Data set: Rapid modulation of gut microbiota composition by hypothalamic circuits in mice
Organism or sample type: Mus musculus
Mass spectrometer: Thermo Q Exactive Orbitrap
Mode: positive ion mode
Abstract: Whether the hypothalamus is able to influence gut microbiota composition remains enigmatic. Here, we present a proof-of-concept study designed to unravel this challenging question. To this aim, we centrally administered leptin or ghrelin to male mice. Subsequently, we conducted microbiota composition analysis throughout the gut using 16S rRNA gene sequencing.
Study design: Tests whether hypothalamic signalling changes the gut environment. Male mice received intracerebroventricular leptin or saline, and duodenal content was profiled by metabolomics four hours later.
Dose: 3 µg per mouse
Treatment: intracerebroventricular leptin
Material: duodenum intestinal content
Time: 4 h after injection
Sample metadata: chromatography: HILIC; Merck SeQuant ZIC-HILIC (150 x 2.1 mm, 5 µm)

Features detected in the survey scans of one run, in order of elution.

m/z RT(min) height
133.097 17.29 3.6e6
137.046 17.29 2.1e6
189.160 17.39 5.9e6
95.060 17.39 4.6e6
100.076 17.39 1.9e6
81.045 17.82 1.3e7
90.091 17.82 4.0e6
151.061 17.82 2.5e6
74.096 18.03 2.2e6
100.076 18.03 2.1e6
151.626 18.03 2.0e6
151.061 18.09 2.5e6
83.060 18.14 4.4e7
189.135 18.19 3.8e6
83.060 18.46 4.4e7
64.016 18.46 2.5e6
74.096 18.52 2.2e6
95.060 18.78 4.1e6
90.091 19.11 4.0e6
116.071 19.11 3.6e6
74.096 19.11 2.4e6
151.061 19.11 2.4e6
137.046 19.11 1.9e6
90.055 19.16 7.9e6
81.045 19.21 1.2e7
126.103 19.21 2.5e6
132.102 19.27 8.5e6
188.176 19.43 2.6e6
83.060 19.75 4.0e7
95.060 19.75 4.0e6
100.076 19.75 2.0e6
112.087 20.02 2.9e6
74.096 20.13 2.4e6
81.045 20.29 1.2e7
132.102 20.34 5.2e6
81.045 20.40 1.2e7
64.016 20.45 2.7e6
83.060 20.50 4.3e7
151.061 20.50 2.4e6
105.042 20.50 2.4e6
137.046 20.50 1.9e6
167.013 20.61 2.9e6
64.016 20.61 2.7e6
81.045 20.77 1.2e7
95.060 20.77 4.1e6
100.076 20.77 2.1e6
83.060 20.82 4.0e7
90.055 20.88 5.7e6
132.102 20.88 5.6e6
90.091 21.20 3.9e6
151.061 21.20 2.3e6
83.060 21.52 4.4e7
151.061 21.63 2.5e6
116.071 21.63 2.1e6
137.046 21.68 1.9e6
89.107 21.79 1.9e6
151.061 21.95 2.6e6
116.071 22.22 2.3e6
83.060 22.27 4.2e7
90.055 22.33 4.1e6
105.042 22.33 2.3e6
95.060 22.38 4.3e6
90.091 22.38 3.9e6
116.071 22.38 2.7e6
64.016 22.38 2.4e6
100.076 22.38 2.1e6
151.061 22.43 2.5e6
83.060 22.54 4.2e7
95.060 22.81 4.1e6
74.096 22.81 2.3e6
83.060 23.07 4.1e7
95.060 23.07 4.1e6
90.091 23.13 3.8e6
100.076 23.13 2.2e6
116.071 23.23 2.8e6
90.055 23.29 3.6e6
64.016 23.29 2.5e6
132.102 23.34 4.6e6
151.061 23.34 2.7e6
118.086 23.39 2.4e6
90.055 23.45 4.5e6
95.060 23.82 4.1e6
74.096 23.82 2.4e6
100.076 23.82 2.0e6
90.055 23.98 4.1e6
132.102 24.09 4.7e6
151.061 24.09 2.5e6
95.060 24.25 4.0e6
83.060 24.31 4.1e7
90.091 24.31 3.7e6
132.102 24.31 3.1e6
83.060 24.52 4.2e7
81.045 24.52 9.4e6
90.055 24.63 4.2e6
132.102 24.68 7.8e6
95.060 24.68 4.3e6
118.086 24.68 2.8e6
116.071 24.68 2.7e6
83.060 24.74 4.4e7
81.045 24.90 1.4e7
90.091 24.90 3.9e6
132.102 25.06 3.6e6
100.076 25.22 2.4e6
151.061 25.32 2.7e6
83.060 25.38 4.9e7
64.016 25.38 2.4e6
95.060 25.43 5.6e6
151.061 25.48 2.6e6
90.055 25.54 3.1e6
105.042 25.54 2.5e6
116.071 25.54 2.0e6
81.045 25.59 1.5e7
84.064 25.59 2.6e6
118.086 25.59 2.0e6
132.102 25.70 3.2e6
90.091 25.75 4.5e6
100.076 25.75 3.4e6
90.091 25.91 4.8e6
132.102 25.91 3.6e6
151.061 25.91 2.1e6
64.016 26.12 2.7e6
83.060 26.18 5.6e7
81.045 26.18 1.7e7
90.091 26.18 4.5e6
151.061 26.28 4.6e6
118.086 26.28 2.4e6
166.086 26.28 2.3e6
137.046 26.28 2.0e6
90.091 26.44 4.5e6
83.060 26.55 4.0e7
90.055 26.60 2.9e6
132.102 26.66 3.2e6
90.091 26.71 4.6e6
132.102 26.87 2.8e6
90.055 26.93 2.3e6
151.061 26.93 2.3e6
81.045 27.36 1.9e7
90.091 27.36 4.7e6
132.102 27.36 3.3e6
90.055 27.36 2.6e6
100.076 27.36 2.6e6
151.061 27.36 2.6e6
64.016 27.36 2.2e6
83.060 27.41 7.5e7
132.102 27.68 2.8e6
151.061 27.68 2.4e6
64.016 27.68 2.2e6
105.042 27.68 2.1e6
81.045 27.79 1.6e7
90.055 27.90 1.9e6
83.060 27.95 8.9e7
81.045 27.95 1.8e7
95.060 28.22 8.0e6
132.102 28.27 3.0e6
100.076 28.27 2.9e6
151.061 28.27 2.5e6
90.055 28.27 2.1e6
83.060 28.43 1.0e8
81.045 28.48 1.8e7
114.066 28.48 1.2e7
84.081 28.48 2.6e6
95.060 28.54 8.4e6
83.060 28.80 1.2e8
95.060 29.02 7.6e6
90.091 29.02 4.0e6
132.102 29.02 3.0e6
151.061 29.02 2.4e6
118.086 29.02 2.2e6
84.064 29.07 6.1e6
84.081 29.07 3.6e6
151.061 29.18 2.3e6
83.060 29.23 1.1e8
81.045 29.23 1.7e7
81.045 29.34 1.4e7
83.060 29.50 1.0e8
81.045 29.87 1.6e7
90.091 30.47 3.5e6
90.055 30.47 2.1e6
144.982 30.47 1.9e6
83.060 30.52 5.9e7
130.086 30.52 2.7e6
95.060 30.58 7.6e6
81.045 30.63 1.6e7
90.091 30.63 3.4e6
90.055 30.80 2.1e6
132.102 31.01 3.0e6
81.045 31.23 1.5e7
83.060 31.28 6.2e7
81.045 31.28 1.6e7
95.060 31.28 7.6e6
151.061 31.28 2.3e6
83.060 31.71 4.8e7
81.045 31.71 1.5e7
90.091 31.71 3.0e6
144.982 32.09 2.7e6
90.091 32.19 3.2e6
132.102 32.19 3.1e6
90.055 32.19 2.2e6
81.045 32.30 1.5e7
83.060 32.36 5.7e7
81.045 32.57 1.6e7
90.055 32.57 2.2e6
